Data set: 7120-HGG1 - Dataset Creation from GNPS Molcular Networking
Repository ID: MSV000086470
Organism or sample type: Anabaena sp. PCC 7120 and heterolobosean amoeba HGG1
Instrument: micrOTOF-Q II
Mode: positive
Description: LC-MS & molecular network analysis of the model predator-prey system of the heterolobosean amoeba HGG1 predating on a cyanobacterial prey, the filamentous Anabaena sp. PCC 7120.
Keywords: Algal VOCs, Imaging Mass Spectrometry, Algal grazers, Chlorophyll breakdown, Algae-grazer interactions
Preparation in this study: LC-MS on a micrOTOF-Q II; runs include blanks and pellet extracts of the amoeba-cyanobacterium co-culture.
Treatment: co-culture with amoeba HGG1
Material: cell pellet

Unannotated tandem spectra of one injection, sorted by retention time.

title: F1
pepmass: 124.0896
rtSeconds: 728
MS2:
82.051,2%;
83.061,1%;
107.069,2%;
108.064,2%;
124.089,100%

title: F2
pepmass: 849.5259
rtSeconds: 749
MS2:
571.248,100%;
572.251,56%;
573.263,8%

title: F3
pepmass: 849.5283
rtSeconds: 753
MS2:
571.255,100%;
572.258,25%;
573.263,11%

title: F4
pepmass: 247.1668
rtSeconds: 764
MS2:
107.064,7%;
124.100,100%;
125.103,14%;
148.103,20%;
162.111,7%;
164.000,9%;
189.085,5%;
206.155,7%;
231.151,5%;
245.156,5%

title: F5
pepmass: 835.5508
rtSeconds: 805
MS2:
557.242,100%;
558.245,41%;
559.255,7%;
835.542,18%

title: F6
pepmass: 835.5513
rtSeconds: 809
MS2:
557.250,100%;
558.251,38%;
559.257,8%;
835.549,15%

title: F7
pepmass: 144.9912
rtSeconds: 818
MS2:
105.984,8%;
114.989,16%;
116.911,14%;
122.996,7%;
123.995,100%;
124.997,10%;
132.999,6%;
134.922,28%

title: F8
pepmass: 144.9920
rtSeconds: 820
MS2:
105.984,5%;
114.989,21%;
116.002,9%;
116.910,15%;
122.998,9%;
123.995,100%;
125.001,4%;
132.999,7%;
134.922,22%

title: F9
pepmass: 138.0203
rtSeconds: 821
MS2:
86.005,6%;
95.011,40%;
96.009,5%;
97.997,10%;
100.000,4%;
101.006,4%;
104.017,31%;
107.003,11%;
108.019,18%;
109.012,6%;
110.011,5%;
116.008,100%;
117.008,6%;
118.004,5%;
123.994,7%;
125.014,73%;
138.022,11%

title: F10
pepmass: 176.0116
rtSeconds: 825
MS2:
86.006,6%;
95.011,16%;
104.017,9%;
107.003,12%;
116.008,100%;
117.005,10%;
118.002,9%;
125.014,83%;
126.012,9%;
146.009,28%;
147.008,6%

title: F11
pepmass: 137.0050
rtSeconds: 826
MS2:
58.993,4%;
76.998,5%;
86.006,7%;
95.010,79%;
96.008,6%;
101.002,5%;
102.006,5%;
104.017,52%;
107.003,17%;
108.019,5%;
109.012,5%;
114.987,5%;
116.007,98%;
116.910,5%;
117.009,15%;
117.998,8%;
123.990,7%;
124.942,4%;
125.015,100%;
126.009,7%;
127.011,6%;
129.012,9%

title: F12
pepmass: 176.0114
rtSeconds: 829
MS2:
86.006,5%;
95.011,17%;
97.997,5%;
101.005,6%;
104.016,10%;
107.003,12%;
116.008,100%;
117.007,9%;
118.003,7%;
125.014,86%;
126.012,10%;
146.009,30%;
147.008,5%

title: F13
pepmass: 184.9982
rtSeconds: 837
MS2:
105.983,7%;
114.989,20%;
116.911,8%;
122.997,4%;
123.994,100%;
124.993,11%;
132.999,6%;
134.922,19%;
144.991,40%;
145.988,6%;
150.952,5%;
152.932,10%;
153.995,14%;
167.956,6%;
168.962,9%

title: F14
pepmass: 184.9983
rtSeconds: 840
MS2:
105.984,6%;
114.989,19%;
116.911,7%;
122.997,4%;
123.994,100%;
124.993,10%;
132.998,9%;
134.922,21%;
144.992,43%;
145.990,7%;
150.953,5%;
152.933,11%;
153.995,19%;
154.996,5%;
167.957,6%;
168.963,12%

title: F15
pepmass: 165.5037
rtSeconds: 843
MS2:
105.984,4%;
108.018,13%;
114.990,13%;
116.913,8%;
123.994,100%;
124.089,5%;
124.994,8%;
132.999,6%;
134.923,24%;
138.019,9%;
144.991,35%;
152.933,16%;
153.997,18%

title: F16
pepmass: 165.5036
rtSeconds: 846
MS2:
100.001,7%;
105.982,5%;
108.019,22%;
114.990,13%;
115.986,5%;
116.909,16%;
123.000,5%;
123.994,100%;
124.087,6%;
124.991,14%;
129.015,4%;
132.997,12%;
134.922,23%;
138.019,12%;
144.991,51%;
145.990,5%;
149.946,6%;
150.950,6%;
152.932,12%;
153.994,16%

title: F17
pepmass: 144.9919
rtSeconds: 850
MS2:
79.025,4%;
86.008,4%;
95.009,5%;
105.984,7%;
106.999,5%;
114.990,10%;
116.001,5%;
116.911,10%;
122.998,11%;
123.994,100%;
132.923,5%;
132.997,10%;
134.921,26%

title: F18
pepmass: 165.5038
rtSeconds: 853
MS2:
100.004,4%;
105.984,7%;
108.019,31%;
114.989,17%;
116.912,11%;
116.985,5%;
122.996,10%;
123.994,100%;
124.090,7%;
124.991,10%;
132.999,15%;
134.921,28%;
138.021,12%;
142.018,4%;
144.991,41%;
152.929,13%;
153.994,30%;
154.993,6%

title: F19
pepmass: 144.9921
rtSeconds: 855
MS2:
104.017,8%;
105.985,7%;
114.987,15%;
116.002,10%;
116.910,13%;
122.994,7%;
123.994,100%;
125.006,11%;
132.999,6%;
134.923,19%

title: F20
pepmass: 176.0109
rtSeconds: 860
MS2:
86.007,6%;
95.011,15%;
101.005,18%;
104.016,10%;
107.003,11%;
108.001,4%;
116.008,100%;
117.006,12%;
118.002,9%;
125.014,96%;
126.011,10%;
146.010,37%;
147.009,5%

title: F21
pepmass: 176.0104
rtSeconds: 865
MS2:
86.006,7%;
95.010,21%;
97.996,4%;
101.005,19%;
104.016,9%;
107.002,12%;
116.007,100%;
117.005,11%;
118.004,9%;
125.014,84%;
126.012,11%;
146.009,29%;
147.010,6%

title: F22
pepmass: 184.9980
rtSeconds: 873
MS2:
105.984,7%;
114.989,17%;
116.910,6%;
122.997,4%;
123.994,100%;
124.992,12%;
132.998,10%;
134.921,24%;
144.991,42%;
145.988,5%;
150.953,5%;
152.932,12%;
153.994,16%;
167.957,6%;
168.962,10%

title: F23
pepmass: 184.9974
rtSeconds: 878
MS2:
105.984,6%;
114.989,20%;
115.985,4%;
116.912,5%;
123.994,100%;
124.993,12%;
132.999,9%;
134.922,21%;
144.992,43%;
145.990,7%;
149.945,7%;
150.952,6%;
152.933,10%;
153.995,23%;
154.994,5%;
167.955,8%;
168.962,11%

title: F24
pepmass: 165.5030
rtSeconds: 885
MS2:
100.002,19%;
105.982,4%;
108.020,53%;
114.992,11%;
115.982,6%;
116.912,9%;
116.975,5%;
123.002,8%;
123.994,100%;
124.090,7%;
124.992,7%;
132.932,6%;
132.998,17%;
134.922,38%;
135.923,5%;
135.999,5%;
138.020,32%;
143.993,10%;
144.993,33%;
150.952,4%;
152.932,10%;
153.996,18%;
154.999,7%

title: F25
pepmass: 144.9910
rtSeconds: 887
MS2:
79.025,6%;
86.003,8%;
90.947,5%;
95.016,15%;
102.930,5%;
104.013,16%;
105.984,12%;
106.981,8%;
108.960,5%;
113.991,12%;
114.992,15%;
116.005,52%;
116.909,31%;
116.978,6%;
117.911,6%;
120.913,6%;
122.993,6%;
123.993,100%;
125.008,38%;
125.999,6%;
129.010,4%;
132.000,8%;
132.925,7%;
132.999,16%;
134.923,69%;
136.922,8%;
137.924,5%;
139.990,5%

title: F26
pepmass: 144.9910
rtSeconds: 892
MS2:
95.010,15%;
104.018,6%;
105.984,5%;
107.003,6%;
114.987,9%;
116.007,14%;
116.911,13%;
117.001,6%;
118.003,6%;
118.901,6%;
122.998,13%;
123.995,100%;
125.014,22%;
125.989,6%;
132.997,7%;
134.922,25%;
135.935,5%;
144.992,7%

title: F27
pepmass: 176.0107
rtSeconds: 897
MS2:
86.007,5%;
95.010,25%;
101.004,15%;
104.017,14%;
107.004,6%;
116.008,97%;
117.005,8%;
118.003,9%;
125.014,100%;
126.010,6%;
137.008,4%;
146.010,24%;
147.006,6%
